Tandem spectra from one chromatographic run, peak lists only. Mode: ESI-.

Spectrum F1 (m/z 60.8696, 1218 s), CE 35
{"msms": [[60.992, 999]]}

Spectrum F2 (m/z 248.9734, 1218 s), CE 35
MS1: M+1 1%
{"msms": [[217.721, 17], [248.973, 999]]}

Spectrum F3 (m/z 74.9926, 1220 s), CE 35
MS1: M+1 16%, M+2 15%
{"msms": [[59.966, 16], [63.074, 6], [72.992, 9], [74.993, 999]]}

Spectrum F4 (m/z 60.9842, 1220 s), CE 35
{"msms": [[60.992, 999]]}

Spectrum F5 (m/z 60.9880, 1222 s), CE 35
{"msms": [[60.992, 999]]}

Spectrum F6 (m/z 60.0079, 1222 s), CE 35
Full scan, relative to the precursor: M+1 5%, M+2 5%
{"msms": [[59.984, 999], [60.008, 616]]}

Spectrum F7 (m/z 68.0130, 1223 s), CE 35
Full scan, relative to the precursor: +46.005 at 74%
{"msms": [[50.002, 796], [65.997, 38], [68.013, 999]]}

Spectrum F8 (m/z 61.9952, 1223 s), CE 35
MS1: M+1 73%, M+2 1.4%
{"msms": [[61.987, 999], [61.995, 192]]}

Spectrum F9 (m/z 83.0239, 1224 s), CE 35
{"msms": [[58.999, 10], [65.013, 19], [68.000, 18], [83.024, 999]]}

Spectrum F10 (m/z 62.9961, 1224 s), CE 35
{"msms": [[60.992, 5], [62.996, 999]]}

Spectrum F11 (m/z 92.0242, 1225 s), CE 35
{"msms": [[50.002, 135], [65.013, 999], [75.989, 65], [92.024, 599]]}

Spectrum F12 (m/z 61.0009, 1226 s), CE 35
{"msms": [[60.992, 999]]}

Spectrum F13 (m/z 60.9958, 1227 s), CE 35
{"msms": [[60.967, 5], [60.992, 999]]}

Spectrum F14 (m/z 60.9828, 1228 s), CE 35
{"msms": [[60.992, 999]]}

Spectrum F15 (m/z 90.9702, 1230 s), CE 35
{"msms": [[50.002, 669], [59.966, 49], [64.018, 75], [74.990, 592], [75.961, 28], [90.970, 999]]}

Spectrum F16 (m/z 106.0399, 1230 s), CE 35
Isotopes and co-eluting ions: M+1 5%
{"msms": [[64.018, 131], [65.013, 167], [79.029, 11], [106.040, 999]]}

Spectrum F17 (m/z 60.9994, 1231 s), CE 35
{"msms": [[60.992, 999]]}

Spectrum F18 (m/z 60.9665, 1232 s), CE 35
{"msms": [[60.992, 999]]}

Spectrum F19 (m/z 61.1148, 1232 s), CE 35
{"msms": [[60.992, 999]]}

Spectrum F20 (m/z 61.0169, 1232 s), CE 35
{"msms": [[60.992, 999]]}

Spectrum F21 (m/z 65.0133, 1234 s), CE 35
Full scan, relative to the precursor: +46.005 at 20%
{"msms": [[64.005, 47], [65.013, 999]]}

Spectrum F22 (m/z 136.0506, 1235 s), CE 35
{"msms": [[62.920, 298], [96.032, 577], [106.040, 537], [109.040, 504], [109.941, 999], [111.980, 273], [125.836, 333], [128.016, 294], [128.903, 290], [136.051, 828]]}

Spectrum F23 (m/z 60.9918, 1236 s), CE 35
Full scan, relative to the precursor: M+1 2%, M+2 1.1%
{"msms": [[60.992, 999]]}

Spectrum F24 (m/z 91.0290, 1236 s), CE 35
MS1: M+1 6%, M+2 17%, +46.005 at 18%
{"msms": [[50.002, 465], [59.966, 52], [64.018, 61], [74.990, 543], [91.029, 999]]}

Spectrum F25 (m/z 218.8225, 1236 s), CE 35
{"msms": [[52.000, 842], [133.933, 999], [162.032, 976], [166.145, 992], [203.864, 898]]}

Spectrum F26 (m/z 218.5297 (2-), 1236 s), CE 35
{"msms": [[50.976, 416], [55.147, 432], [59.067, 434], [59.758, 445], [65.758, 441], [66.670, 436], [73.117, 417], [96.153, 389], [111.714, 450], [124.052, 466], [125.534, 584], [134.996, 450], [140.921, 423], [191.324, 413], [227.882, 999], [287.191, 476], [349.850, 426]]}

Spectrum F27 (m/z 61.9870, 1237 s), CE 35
{"msms": [[61.987, 999], [61.995, 184]]}

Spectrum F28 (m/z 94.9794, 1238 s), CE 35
{"msms": [[76.969, 999], [94.979, 435]]}

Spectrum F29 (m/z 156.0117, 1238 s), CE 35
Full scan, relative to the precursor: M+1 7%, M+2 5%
{"msms": [[78.972, 42], [79.980, 55], [92.049, 683], [156.012, 999]]}

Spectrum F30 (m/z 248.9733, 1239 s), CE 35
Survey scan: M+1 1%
{"msms": [[248.973, 999]]}

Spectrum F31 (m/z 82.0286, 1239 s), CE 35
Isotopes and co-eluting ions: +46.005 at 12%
{"msms": [[65.997, 134], [71.014, 55], [82.029, 999]]}

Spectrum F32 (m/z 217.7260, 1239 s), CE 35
{"msms": [[50.061, 847], [70.994, 896], [147.858, 955], [149.966, 899], [153.099, 999]]}

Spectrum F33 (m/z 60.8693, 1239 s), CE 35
{"msms": [[60.992, 999]]}

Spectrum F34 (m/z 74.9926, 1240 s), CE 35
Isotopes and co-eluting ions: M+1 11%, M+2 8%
{"msms": [[59.966, 20], [72.024, 6], [74.993, 999]]}

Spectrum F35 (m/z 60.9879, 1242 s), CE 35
{"msms": [[60.992, 999]]}

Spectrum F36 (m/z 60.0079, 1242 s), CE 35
{"msms": [[59.984, 999], [60.008, 519]]}

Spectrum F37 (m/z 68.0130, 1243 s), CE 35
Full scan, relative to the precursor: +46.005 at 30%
{"msms": [[50.002, 698], [65.997, 49], [68.013, 999]]}

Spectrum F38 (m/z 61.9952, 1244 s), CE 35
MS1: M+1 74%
{"msms": [[61.961, 6], [61.987, 999], [61.995, 185]]}

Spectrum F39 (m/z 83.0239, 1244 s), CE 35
{"msms": [[50.002, 11], [65.013, 23], [68.000, 21], [83.024, 999]]}

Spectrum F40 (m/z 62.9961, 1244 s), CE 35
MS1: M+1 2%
{"msms": [[60.992, 7], [62.996, 999]]}

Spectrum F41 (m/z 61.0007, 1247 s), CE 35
{"msms": [[60.992, 999]]}

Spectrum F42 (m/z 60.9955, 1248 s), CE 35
{"msms": [[60.992, 999]]}

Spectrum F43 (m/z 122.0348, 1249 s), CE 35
{"msms": [[65.013, 119], [67.029, 203], [67.949, 120], [79.029, 423], [82.016, 291], [94.029, 152], [122.035, 999]]}

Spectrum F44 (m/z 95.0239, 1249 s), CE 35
{"msms": [[68.013, 44], [76.969, 999], [95.024, 96]]}

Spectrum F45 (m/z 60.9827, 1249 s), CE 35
{"msms": [[60.992, 999]]}

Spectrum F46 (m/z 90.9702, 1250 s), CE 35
{"msms": [[50.002, 381], [52.937, 21], [59.966, 60], [64.018, 59], [74.990, 471], [75.961, 25], [90.970, 999]]}

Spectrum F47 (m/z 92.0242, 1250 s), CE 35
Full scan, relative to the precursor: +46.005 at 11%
{"msms": [[50.002, 159], [65.013, 999], [92.024, 736]]}

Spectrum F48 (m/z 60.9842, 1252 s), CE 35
{"msms": [[60.992, 999]]}

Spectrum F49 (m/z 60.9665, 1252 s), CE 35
{"msms": [[60.992, 999]]}

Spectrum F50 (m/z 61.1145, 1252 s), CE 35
{"msms": [[60.992, 999]]}

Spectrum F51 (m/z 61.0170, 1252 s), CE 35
{"msms": [[60.992, 999]]}

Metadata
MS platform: Thermo Scientific Q Exactive
Run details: run type: pooled QC; dilution factor: 1; material: Suspended Marine Particulate Matter; Pooled; lc column type: HILIC; has internal standards: FALSE
Dataset: Glycine betaine uptake and metabolism in marine microbial communities
